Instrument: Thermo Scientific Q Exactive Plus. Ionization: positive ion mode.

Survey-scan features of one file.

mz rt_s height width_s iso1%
163.9904 857 8.5e5 40 -
352.2838 857 6.7e5 3 -
649.4480 858 2.5e6 3 34
626.4093 858 9.7e5 3 -
85.1016 858 9.0e5 7 -
128.1432 858 8.3e5 79 -
832.5967 858 8.1e5 6 -
110.5215 858 7.5e5 5 -
438.3775 858 6.2e5 3 -
122.0962 858 6.2e5 82 -
514.3757 859 2.1e6 4 56
579.4256 859 1.4e6 9 63
834.6124 859 1.3e6 6 -
482.3675 859 8.7e5 4 -
452.8313 859 7.6e5 8 53
904.6546 859 5.6e5 6 56
605.4221 859 3.0e6 4 34
461.3444 859 2.3e6 7 51
408.3676 859 1.7e6 4 24
515.3546 859 1.5e6 3 -
514.3361 859 1.1e6 3 -
463.8227 859 7.3e5 6 56
583.4406 859 6.3e5 3 -
129.9874 859 4.9e5 32 -
492.3627 860 4.2e6 4 57
790.5869 860 2.3e6 6 50
228.2320 860 2.0e6 2 -
557.4130 860 1.5e6 9 69
539.4147 860 1.3e6 3 -
498.3626 860 8.0e5 11 -
564.4024 860 6.4e5 5 55
110.5215 860 6.2e5 5 -
778.4938 860 5.7e5 4 -
584.4722 860 5.6e5 2 -
438.3419 861 9.2e5 3 -
922.6661 861 6.2e5 3 42
558.7303 861 5.3e5 6 -
471.3284 862 3.4e6 3 26
495.3882 862 1.6e6 4 -
333.1508 862 1.2e6 4 23
